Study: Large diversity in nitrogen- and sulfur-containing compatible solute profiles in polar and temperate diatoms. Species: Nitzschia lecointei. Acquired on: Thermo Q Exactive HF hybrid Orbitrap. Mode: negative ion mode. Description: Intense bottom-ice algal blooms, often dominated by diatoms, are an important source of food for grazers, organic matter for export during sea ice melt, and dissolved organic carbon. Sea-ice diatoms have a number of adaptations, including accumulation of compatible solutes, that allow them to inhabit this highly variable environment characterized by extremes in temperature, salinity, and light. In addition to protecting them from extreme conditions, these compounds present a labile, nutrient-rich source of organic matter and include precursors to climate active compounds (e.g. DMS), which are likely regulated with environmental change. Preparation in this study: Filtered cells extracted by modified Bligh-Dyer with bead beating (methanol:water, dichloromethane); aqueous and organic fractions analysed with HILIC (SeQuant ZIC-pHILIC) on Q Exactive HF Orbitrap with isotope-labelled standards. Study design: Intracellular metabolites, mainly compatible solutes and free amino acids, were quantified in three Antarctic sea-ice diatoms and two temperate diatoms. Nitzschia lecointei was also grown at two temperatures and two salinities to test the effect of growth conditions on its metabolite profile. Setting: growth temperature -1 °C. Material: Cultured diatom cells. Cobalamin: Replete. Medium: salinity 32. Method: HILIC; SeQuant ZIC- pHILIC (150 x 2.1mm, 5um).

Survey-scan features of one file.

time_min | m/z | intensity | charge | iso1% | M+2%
11.55 | 152.995 | 6.8e5 | - | - | -
11.55 | 60.967 | 6.1e5 | - | - | -
11.55 | 428.110 | 4.3e5 | - | - | -
11.55 | 164.071 | 1.5e5 | - | - | -
11.55 | 575.199 | 1.3e5 | - | - | -
11.57 | 181.027 | 4.8e5 | - | - | -
11.57 | 125.000 | 3.4e5 | - | - | -
11.57 | 144.056 | 2.5e5 | - | - | -
11.57 | 300.086 | 1.1e5 | - | - | -
11.58 | 96.969 | 2.8e5 | - | - | -
11.58 | 167.011 | 2.0e5 | - | - | -
11.58 | 226.964 | 1.9e5 | - | - | -
11.58 | 160.051 | 1.2e5 | - | - | -
11.58 | 292.073 | 1.1e5 | - | - | -
11.60 | 241.072 | 3.0e5 | - | - | -
11.60 | 320.101 | 2.7e5 | - | - | -
11.60 | 513.199 | 1.7e5 | - | - | -
11.60 | 210.986 | 1.7e5 | - | - | -
11.61 | 61.027 | 3.0e5 | - | - | -
11.61 | 65.997 | 2.1e5 | - | - | -
11.61 | 166.061 | 1.2e5 | - | - | -
11.63 | 61.010 | 1.7e5 | - | - | -
11.64 | 110.035 | 2.0e5 | - | - | -
11.64 | 352.045 | 2.0e5 | - | - | -
11.64 | 72.008 | 1.7e5 | - | - | -
11.64 | 213.074 | 1.6e5 | - | - | -
11.64 | 99.019 | 1.3e5 | - | - | -
11.66 | 347.060 | 1.7e5 | - | - | -
11.67 | 68.013 | 4.9e5 | - | - | -
11.67 | 108.019 | 3.1e5 | - | - | -
11.67 | 175.062 | 2.7e5 | - | - | -
11.67 | 124.051 | 2.7e5 | - | - | -
11.67 | 111.055 | 2.6e5 | - | - | -
11.67 | 87.044 | 1.6e5 | - | - | -
11.69 | 145.051 | 6.4e5 | - | - | -
11.69 | 120.056 | 5.9e5 | - | - | -
11.69 | 121.051 | 5.3e5 | - | - | -
11.69 | 118.040 | 4.5e5 | - | - | -
11.69 | 82.040 | 4.5e5 | - | - | -
11.69 | 163.062 | 4.4e5 | - | - | -
11.69 | 123.055 | 3.3e5 | - | - | -
11.69 | 186.078 | 3.3e5 | - | - | -
11.69 | 133.051 | 3.2e5 | - | - | -
11.69 | 177.078 | 2.3e5 | - | - | -
11.69 | 190.073 | 1.2e5 | - | - | -
11.69 | 89.013 | 1.2e5 | - | - | -
11.69 | 201.078 | 1.1e5 | - | - | -
11.70 | 61.115 | 7.0e5 | - | - | -
11.70 | 60.869 | 6.7e5 | - | - | -
11.70 | 96.056 | 1.4e5 | - | - | -
11.70 | 160.051 | 1.3e5 | - | - | -
11.70 | 191.056 | 1.2e5 | - | - | -
11.72 | 186.025 | 6.9e5 | - | - | -
11.72 | 161.045 | 3.6e5 | - | - | -
11.72 | 191.019 | 1.3e5 | - | - | -
11.73 | 174.040 | 4.4e5 | - | - | -
11.73 | 202.003 | 2.5e5 | - | - | -
11.75 | 315.081 | 6.4e5 | - | - | -
11.75 | 315.069 | 6.1e5 | 1 | 23 | -
11.75 | 138.066 | 2.3e5 | - | - | -
11.75 | 227.496 | 2.1e5 | - | - | -
11.75 | 147.042 | 1.9e5 | - | - | -
11.76 | 131.034 | 6.1e5 | - | - | -
11.76 | 116.933 | 1.1e5 | - | - | -
11.78 | 168.027 | 7.2e5 | - | - | -
11.78 | 488.163 | 6.2e5 | 1 | 28 | -
11.78 | 129.038 | 4.2e5 | - | - | -
11.78 | 93.033 | 2.4e5 | - | - | -
11.78 | 60.978 | 2.3e5 | - | - | -
11.78 | 337.051 | 2.0e5 | - | - | -
11.78 | 198.078 | 1.9e5 | - | - | -
11.78 | 113.023 | 1.6e5 | - | - | -
11.78 | 331.046 | 1.5e5 | - | - | -
11.79 | 60.869 | 5.5e5 | - | - | -
11.79 | 313.053 | 2.9e5 | - | - | -
11.79 | 293.100 | 2.0e5 | - | - | -
11.81 | 60.947 | 4.1e5 | - | - | -
11.81 | 148.050 | 3.7e5 | - | - | -
11.81 | 337.063 | 1.4e5 | - | - | -
11.81 | 476.084 | 1.4e5 | - | - | -
11.82 | 164.011 | 5.4e5 | - | - | -
11.82 | 343.995 | 2.1e5 | - | - | -
11.82 | 341.109 | 1.5e5 | - | - | -
11.82 | 245.971 | 1.3e5 | - | - | -
11.84 | 60.967 | 6.1e5 | - | - | -
11.84 | 662.104 | 2.3e5 | - | - | -
11.85 | 136.051 | 6.1e5 | - | - | -
11.85 | 157.051 | 5.0e5 | - | - | -
11.85 | 159.067 | 4.4e5 | - | - | -
11.85 | 134.035 | 4.2e5 | - | - | -
11.85 | 122.035 | 4.1e5 | - | - | -
11.85 | 133.051 | 3.7e5 | - | - | -
11.85 | 162.067 | 3.1e5 | - | - | -
11.85 | 111.055 | 2.8e5 | - | - | -
11.85 | 60.973 | 1.7e5 | - | - | -
11.85 | 112.039 | 1.2e5 | - | - | -
11.88 | 191.056 | 1.2e5 | - | - | -
11.90 | 87.019 | 1.1e5 | - | - | -
11.91 | 301.053 | 2.1e5 | - | - | -
11.91 | 112.998 | 1.4e5 | - | - | -
